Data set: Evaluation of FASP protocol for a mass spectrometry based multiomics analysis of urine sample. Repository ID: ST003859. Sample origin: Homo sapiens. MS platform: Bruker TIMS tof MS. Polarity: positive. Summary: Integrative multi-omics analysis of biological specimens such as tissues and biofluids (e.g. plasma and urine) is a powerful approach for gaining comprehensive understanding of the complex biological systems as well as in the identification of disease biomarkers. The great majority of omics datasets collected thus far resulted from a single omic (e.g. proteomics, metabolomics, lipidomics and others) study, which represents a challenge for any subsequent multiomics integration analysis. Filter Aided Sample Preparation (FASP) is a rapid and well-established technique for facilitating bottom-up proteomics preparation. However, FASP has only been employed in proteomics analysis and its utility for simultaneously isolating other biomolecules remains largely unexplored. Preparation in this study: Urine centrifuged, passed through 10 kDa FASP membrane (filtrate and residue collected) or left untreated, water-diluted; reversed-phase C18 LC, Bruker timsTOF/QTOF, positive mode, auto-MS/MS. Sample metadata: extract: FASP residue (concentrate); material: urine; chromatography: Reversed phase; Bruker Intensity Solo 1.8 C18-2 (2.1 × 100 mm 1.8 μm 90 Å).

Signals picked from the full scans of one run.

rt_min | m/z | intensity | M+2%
1.77 | 110.0703 | 4.2e3 | -
1.77 | 157.0961 | 2.3e3 | -
1.78 | 145.0485 | 1.0e4 | -
1.78 | 100.0750 | 3.8e3 | -
1.81 | 485.1337 | 1.1e4 | 11
1.81 | 177.0381 | 9.1e3 | -
1.81 | 283.0393 | 8.8e3 | 13
1.81 | 243.1434 | 8.4e3 | -
1.81 | 330.1172 | 3.9e3 | -
1.81 | 370.0952 | 3.2e3 | -
1.81 | 375.0507 | 2.9e3 | -
1.81 | 342.1376 | 2.7e3 | -
1.81 | 73.0280 | 2.7e3 | -
1.81 | 109.0752 | 2.2e3 | -
1.82 | 269.0724 | 6.4e3 | -
1.82 | 353.0690 | 5.3e3 | -
1.82 | 57.0332 | 3.9e3 | -
1.83 | 115.0492 | 6.6e3 | -
1.83 | 158.1164 | 4.3e3 | -
1.83 | 241.1278 | 3.8e3 | -
1.83 | 749.2765 | 3.8e3 | -
1.84 | 316.1006 | 2.9e3 | -
1.84 | 229.0802 | 2.9e3 | -
1.84 | 305.1321 | 2.8e3 | -
1.84 | 238.0918 | 2.3e3 | -
1.84 | 38.9631 | 2.1e3 | -
1.85 | 84.0439 | 4.7e3 | -
1.86 | 247.0907 | 6.5e3 | -
1.86 | 211.0685 | 5.6e3 | -
1.86 | 283.1383 | 2.3e3 | -
1.87 | 189.0857 | 6.7e3 | -
1.87 | 167.0440 | 3.8e3 | -
1.88 | 254.0865 | 7.4e3 | -
1.88 | 125.0335 | 5.8e3 | -
1.89 | 192.0470 | 2.2e3 | -
1.90 | 82.0282 | 3.1e3 | -
1.90 | 54.0335 | 2.5e3 | -
1.91 | 262.1014 | 3.1e3 | -
1.91 | 151.0491 | 2.5e3 | -
1.91 | 227.0645 | 2.1e3 | -
1.92 | 53.0383 | 2.1e3 | -
1.93 | 55.0176 | 2.5e3 | -
1.94 | 163.0493 | 3.3e3 | -
1.95 | 369.0393 | 4.8e3 | -
1.96 | 357.0471 | 1.2e4 | 7
1.96 | 231.0959 | 8.3e3 | -
1.96 | 168.1119 | 7.4e3 | -
1.96 | 307.0393 | 2.4e3 | -
1.97 | 68.0491 | 8.1e3 | -
1.97 | 351.0289 | 7.3e3 | -
1.98 | 527.5643 | 2.8e3 | -
2.01 | 196.0592 | 2.2e3 | -
2.02 | 226.0805 | 7.7e3 | -
2.06 | 328.1014 | 3.1e3 | -
2.07 | 392.1270 | 2.6e3 | -
2.07 | 712.3007 | 2.2e3 | -
2.10 | 543.2181 | 4.9e3 | -
2.10 | 139.0492 | 2.9e3 | -
2.11 | 275.1579 | 6.1e3 | -
2.11 | 157.0709 | 4.7e3 | -
2.11 | 368.1536 | 4.3e3 | -
2.11 | 357.2104 | 4.1e3 | -
2.11 | 112.0495 | 3.8e3 | -
2.11 | 712.7938 | 3.4e3 | -
2.11 | 69.0443 | 3.2e3 | -
2.11 | 177.0857 | 2.9e3 | -
2.11 | 224.1376 | 2.7e3 | -
2.11 | 784.2787 | 2.6e3 | -
2.11 | 277.0990 | 2.4e3 | -
2.11 | 88.0386 | 2.2e3 | -
2.12 | 351.1557 | 9.9e3 | -
2.12 | 245.1478 | 9.9e3 | -
2.12 | 1010.8509 | 7.1e3 | -
2.12 | 406.1788 | 5.7e3 | -
2.12 | 371.1104 | 5.0e3 | -
2.12 | 657.2302 | 4.9e3 | 26
2.12 | 366.1367 | 3.1e3 | -
2.12 | 865.3042 | 2.6e3 | -
2.12 | 262.1454 | 2.4e3 | -
2.12 | 475.5318 | 2.4e3 | -
2.12 | 273.1425 | 2.2e3 | -
2.13 | 465.2117 | 1.2e4 | -
2.13 | 359.1897 | 7.4e3 | -
2.13 | 304.1478 | 7.1e3 | -
2.13 | 697.3140 | 5.3e3 | -
2.13 | 343.1591 | 5.2e3 | -
2.13 | 282.1905 | 4.4e3 | -
2.13 | 228.0852 | 4.1e3 | -
2.13 | 828.2855 | 3.5e3 | -
2.13 | 313.0497 | 3.1e3 | -
2.13 | 352.0607 | 2.9e3 | -
2.13 | 155.0802 | 2.7e3 | -
2.13 | 255.1320 | 2.7e3 | -
2.13 | 601.2044 | 2.7e3 | -
2.13 | 355.1218 | 2.3e3 | -
2.13 | 80.0492 | 2.3e3 | -
2.13 | 254.1485 | 2.2e3 | -
2.13 | 576.2216 | 2.2e3 | -
2.13 | 316.1479 | 2.1e3 | -
2.14 | 154.0962 | 1.1e4 | -
